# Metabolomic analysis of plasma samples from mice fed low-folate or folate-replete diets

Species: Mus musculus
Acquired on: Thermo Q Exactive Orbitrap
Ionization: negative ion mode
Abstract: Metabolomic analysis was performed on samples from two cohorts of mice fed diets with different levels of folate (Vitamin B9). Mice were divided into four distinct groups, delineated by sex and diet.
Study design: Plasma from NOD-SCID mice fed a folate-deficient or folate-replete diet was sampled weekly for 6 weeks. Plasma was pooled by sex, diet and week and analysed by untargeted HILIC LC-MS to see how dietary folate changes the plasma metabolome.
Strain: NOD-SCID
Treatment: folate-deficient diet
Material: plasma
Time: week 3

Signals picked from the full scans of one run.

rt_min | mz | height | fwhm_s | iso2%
17.98 | 200.958 | 7.8e4 | 21 | -
17.98 | 375.870 | 6.1e4 | 17 | -
18.00 | 229.025 | 1.9e5 | 18 | -
18.00 | 82.973 | 1.2e5 | 20 | -
18.00 | 707.774 | 1.1e5 | 18 | -
18.02 | 950.692 | 2.4e5 | 14 | -
18.02 | 188.873 | 8.3e4 | 9 | -
18.04 | 124.002 | 9.5e4 | 9 | -
18.04 | 114.936 | 7.2e4 | 37 | -
18.06 | 898.210 | 1.2e5 | 14 | -
18.06 | 186.973 | 8.0e4 | 5 | -
18.06 | 312.012 | 6.7e4 | 12 | -
18.06 | 878.712 | 6.2e4 | 10 | -
18.06 | 158.944 | 4.5e4 | 9 | -
18.08 | 123.004 | 9.3e4 | 7 | -
18.08 | 222.916 | 8.4e4 | 12 | -
18.08 | 246.930 | 8.4e4 | 19 | -
18.08 | 122.974 | 8.0e4 | 8 | -
18.08 | 790.076 | 6.7e4 | 9 | -
18.10 | 895.373 | 1.0e5 | 8 | -
18.12 | 84.009 | 4.4e4 | 29 | -
18.14 | 803.074 | 5.4e4 | 8 | -
18.14 | 819.404 | 5.2e4 | 6 | -
18.16 | 286.917 | 1.1e5 | 11 | -
18.16 | 763.762 | 1.1e5 | 7 | -
18.16 | 530.851 | 8.0e4 | 16 | -
18.16 | 156.944 | 5.9e4 | 25 | -
18.16 | 808.063 | 4.4e4 | 6 | -
18.18 | 490.859 | 1.7e5 | 12 | -
18.18 | 551.828 | 1.4e5 | 9 | -
18.18 | 677.792 | 1.2e5 | 8 | -
18.18 | 730.774 | 1.1e5 | 9 | -
18.18 | 783.757 | 1.0e5 | 8 | -
18.18 | 762.094 | 9.2e4 | 5 | -
18.18 | 816.743 | 7.7e4 | 12 | -
18.18 | 206.047 | 6.6e4 | 15 | -
18.18 | 797.415 | 5.9e4 | 6 | -
18.18 | 784.085 | 5.8e4 | 8 | -
18.18 | 518.843 | 4.6e4 | 8 | -
18.20 | 278.930 | 4.5e5 | 14 | -
18.20 | 252.951 | 3.2e5 | 11 | -
18.20 | 424.888 | 2.7e5 | 13 | -
18.20 | 392.882 | 2.4e5 | 12 | -
18.20 | 339.900 | 1.9e5 | 8 | -
18.20 | 624.809 | 1.3e5 | 8 | -
18.20 | 604.811 | 1.2e5 | 12 | -
18.20 | 914.721 | 1.1e5 | 9 | -
18.20 | 693.766 | 1.1e5 | 11 | -
18.20 | 836.741 | 1.0e5 | 6 | -
18.20 | 710.778 | 9.5e4 | 9 | -
18.20 | 567.803 | 9.3e4 | 8 | -
18.20 | 116.929 | 9.3e4 | 15 | -
18.20 | 657.794 | 9.3e4 | 8 | -
18.20 | 799.731 | 8.2e4 | 8 | -
18.20 | 852.716 | 8.0e4 | 9 | -
18.20 | 869.725 | 6.5e4 | 7 | -
18.20 | 317.922 | 4.7e4 | 12 | -
18.20 | 905.695 | 4.6e4 | 11 | -
18.20 | 830.053 | 4.3e4 | 7 | -
18.22 | 359.896 | 2.1e5 | 11 | -
18.22 | 596.824 | 1.6e5 | 13 | -
18.22 | 808.757 | 1.6e5 | 9 | -
18.22 | 746.748 | 1.3e5 | 7 | -
18.22 | 779.736 | 1.0e5 | 6 | -
18.22 | 296.941 | 1.0e5 | 12 | -
18.22 | 587.799 | 9.4e4 | 9 | -
18.22 | 832.714 | 9.0e4 | 6 | -
18.22 | 640.783 | 8.6e4 | 13 | -
18.22 | 702.791 | 6.4e4 | 7 | -
18.22 | 571.825 | 5.9e4 | 11 | -
18.22 | 885.699 | 5.7e4 | 8 | -
18.22 | 759.412 | 5.2e4 | 6 | -
18.22 | 889.721 | 5.0e4 | 8 | -
18.23 | 408.856 | 2.2e5 | 9 | -
18.23 | 355.874 | 1.8e5 | 9 | -
18.23 | 840.707 | 1.8e5 | 8 | -
18.23 | 726.750 | 1.1e5 | 8 | -
18.23 | 673.770 | 1.1e5 | 8 | -
18.23 | 620.787 | 1.1e5 | 8 | -
18.23 | 946.672 | 8.4e4 | 11 | -
18.23 | 461.838 | 4.9e4 | 11 | -
18.23 | 580.851 | 4.2e4 | 6 | -
18.23 | 668.766 | 4.2e4 | 11 | -
18.25 | 522.807 | 2.1e5 | 12 | -
18.25 | 734.739 | 1.3e5 | 8 | -
18.25 | 375.870 | 1.3e5 | 9 | -
18.25 | 211.958 | 1.1e5 | 13 | -
18.25 | 754.737 | 6.4e4 | 5 | -
18.25 | 595.786 | 6.1e4 | 5 | -
18.25 | 262.957 | 5.9e4 | 11 | -
18.25 | 681.757 | 5.7e4 | 7 | -
18.25 | 787.722 | 5.2e4 | 5 | -
18.25 | 351.909 | 4.2e4 | 8 | -
18.25 | 701.753 | 4.2e4 | 7 | -
18.25 | 409.358 | 4.0e4 | 6 | -
18.27 | 160.950 | 4.9e5 | 5 | -
18.27 | 456.835 | 3.5e5 | 11 | -
18.27 | 628.774 | 1.8e5 | 9 | -
18.27 | 562.801 | 1.4e5 | 9 | -
18.27 | 363.861 | 8.1e4 | 6 | -
18.27 | 145.986 | 7.8e4 | 10 | -
18.27 | 302.949 | 7.3e4 | 10 | -
18.27 | 368.921 | 6.8e4 | 10 | -
18.27 | 962.645 | 6.4e4 | 7 | -
18.27 | 284.899 | 5.8e4 | 13 | -
18.27 | 742.725 | 5.3e4 | 5 | -
18.27 | 328.889 | 5.2e4 | 12 | -
18.27 | 795.709 | 5.2e4 | 5 | -
18.27 | 575.790 | 4.6e4 | 6 | -
18.27 | 603.773 | 4.3e4 | 6 | -
18.27 | 709.740 | 4.3e4 | 5 | -
18.29 | 196.985 | 1.4e5 | 12 | -
18.29 | 106.994 | 1.2e5 | 17 | -
18.29 | 644.748 | 1.1e5 | 10 | -
18.29 | 750.715 | 1.0e5 | 7 | -
18.29 | 856.680 | 9.4e4 | 7 | -
18.29 | 180.933 | 7.8e4 | 17 | -
18.29 | 288.896 | 6.4e4 | 14 | -
18.29 | 469.825 | 5.2e4 | 7 | -
18.29 | 636.761 | 5.0e4 | 8 | -
18.29 | 236.977 | 4.4e4 | 8 | -
18.29 | 371.848 | 4.3e4 | 6 | -
18.29 | 697.731 | 4.1e4 | 5 | -
18.31 | 432.817 | 4.2e5 | 11 | 14
18.31 | 538.781 | 1.5e5 | 12 | -
18.31 | 125.005 | 1.5e5 | 15 | -
18.31 | 578.775 | 1.0e5 | 11 | -
18.31 | 424.830 | 8.8e4 | 10 | -
18.31 | 872.653 | 6.8e4 | 7 | -
18.31 | 296.902 | 5.2e4 | 11 | -
18.31 | 591.765 | 4.9e4 | 6 | -
18.31 | 583.777 | 4.9e4 | 6 | -
18.31 | 293.904 | 4.0e4 | 12 | -
18.31 | 664.743 | 4.0e4 | 5 | -
18.33 | 366.845 | 5.0e5 | 14 | -
18.33 | 472.809 | 2.2e5 | 12 | -
18.33 | 131.013 | 1.1e5 | 13 | -
18.33 | 766.688 | 9.1e4 | 6 | -
18.33 | 660.721 | 8.8e4 | 8 | -
18.33 | 782.662 | 8.3e4 | 7 | -
18.33 | 125.900 | 8.2e4 | 12 | -
18.33 | 594.749 | 8.0e4 | 11 | -
18.33 | 477.812 | 6.2e4 | 7 | -
18.33 | 888.626 | 6.1e4 | 6 | -
18.33 | 352.869 | 5.9e4 | 15 | -
18.33 | 493.786 | 5.2e4 | 11 | -
18.33 | 474.807 | 5.0e4 | 14 | -
18.33 | 599.751 | 4.8e4 | 7 | -
18.33 | 490.781 | 4.6e4 | 29 | -
18.35 | 488.783 | 1.7e5 | 28 | -
18.35 | 328.850 | 1.3e5 | 17 | -
18.35 | 230.931 | 7.4e4 | 13 | -
18.35 | 676.697 | 7.3e4 | 17 | -
18.35 | 304.870 | 6.4e4 | 18 | -
18.35 | 164.959 | 5.0e4 | 16 | -
18.35 | 440.804 | 3.9e4 | 10 | -
18.37 | 200.942 | 4.0e5 | 18 | -
18.37 | 448.791 | 3.1e5 | 25 | -
18.37 | 554.756 | 1.4e5 | 16 | -
18.37 | 368.843 | 7.9e4 | 16 | -
18.37 | 610.724 | 6.5e4 | 17 | -
18.37 | 158.951 | 6.1e4 | 16 | -
18.37 | 798.635 | 5.8e4 | 12 | -
18.37 | 506.755 | 5.0e4 | 24 | -
18.37 | 161.960 | 4.1e4 | 14 | -
18.39 | 382.819 | 3.9e5 | 24 | -
18.39 | 504.757 | 1.4e5 | 23 | -
18.39 | 227.932 | 5.5e4 | 14 | -
18.39 | 626.698 | 5.1e4 | 20 | -
18.39 | 814.609 | 5.1e4 | 22 | 48
18.39 | 184.930 | 5.0e4 | 16 | -
18.39 | 116.964 | 4.0e4 | 8 | -
18.39 | 548.746 | 3.8e4 | 8 | -
18.41 | 194.909 | 2.0e5 | 13 | -
18.41 | 570.730 | 1.1e5 | 23 | -
18.41 | 400.791 | 8.5e4 | 20 | -
18.41 | 384.817 | 8.0e4 | 25 | -
18.41 | 141.974 | 5.6e4 | 17 | -
18.41 | 224.923 | 4.4e4 | 14 | -
18.43 | 222.924 | 3.3e5 | 17 | -
18.43 | 398.793 | 2.7e5 | 20 | -
18.43 | 464.765 | 2.5e5 | 23 | 27
18.43 | 278.852 | 1.9e5 | 14 | -
18.43 | 480.738 | 1.8e5 | 19 | -
18.43 | 172.926 | 1.3e5 | 16 | -
18.43 | 200.904 | 1.0e5 | 14 | -
18.43 | 336.818 | 9.5e4 | 13 | -
18.43 | 450.789 | 6.9e4 | 26 | -
18.43 | 243.906 | 6.3e4 | 14 | -
18.45 | 358.800 | 4.2e5 | 16 | 29
18.45 | 292.828 | 3.2e5 | 12 | -
18.45 | 74.968 | 1.7e5 | 18 | -
18.45 | 414.767 | 1.4e5 | 16 | -
18.45 | 156.914 | 1.2e5 | 14 | -
18.45 | 294.826 | 1.1e5 | 12 | -
18.45 | 320.844 | 9.7e4 | 16 | -
18.45 | 482.737 | 6.4e4 | 19 | -
18.45 | 708.644 | 5.1e4 | 19 | 66
18.45 | 238.898 | 4.8e4 | 16 | -
18.45 | 254.872 | 3.9e4 | 12 | -
18.45 | 98.949 | 3.8e4 | 8 | -
18.47 | 123.902 | 2.3e5 | 26 | -
18.47 | 216.916 | 2.0e5 | 13 | -
18.47 | 374.774 | 1.4e5 | 13 | -
18.47 | 520.731 | 1.1e5 | 18 | -
18.47 | 97.984 | 9.6e4 | 19 | -
18.47 | 125.900 | 9.4e4 | 19 | -
18.47 | 602.677 | 7.4e4 | 16 | -
18.47 | 692.671 | 5.8e4 | 23 | -
18.47 | 536.705 | 5.2e4 | 17 | -
18.47 | 416.765 | 4.6e4 | 17 | -
18.47 | 564.723 | 4.1e4 | 17 | -
18.47 | 572.728 | 4.1e4 | 19 | -
18.47 | 430.741 | 4.1e4 | 12 | -
18.49 | 586.704 | 9.3e4 | 19 | -
18.49 | 376.772 | 4.5e4 | 12 | -
18.49 | 116.956 | 4.0e4 | 5 | -
18.51 | 496.712 | 8.5e4 | 17 | -
18.51 | 724.618 | 4.7e4 | 14 | -
18.51 | 522.729 | 4.3e4 | 19 | -
18.51 | 642.671 | 4.2e4 | 17 | -
18.55 | 91.022 | 4.9e5 | 54 | -
18.57 | 618.653 | 4.1e4 | 14 | -
18.63 | 143.108 | 3.0e5 | 12 | -
18.72 | 154.063 | 4.9e4 | 48 | -
18.80 | 125.900 | 6.1e4 | 25 | -
18.82 | 94.993 | 2.5e5 | 12 | -
18.90 | 143.108 | 2.8e5 | 13 | -
19.00 | 160.910 | 4.5e4 | 35 | -
19.00 | 158.909 | 4.3e4 | 38 | -
19.08 | 94.993 | 2.7e5 | 17 | -
19.16 | 125.900 | 4.5e4 | 8 | -
19.28 | 114.936 | 3.9e4 | 13 | -
19.34 | 125.900 | 6.2e4 | 17 | -
19.38 | 91.022 | 4.7e5 | 34 | -
19.58 | 125.900 | 4.6e4 | 7 | -
19.60 | 143.108 | 2.7e5 | 16 | -
19.66 | 94.993 | 3.3e5 | 11 | -
19.68 | 125.900 | 4.5e4 | 6 | -
19.89 | 143.108 | 3.0e5 | 17 | -
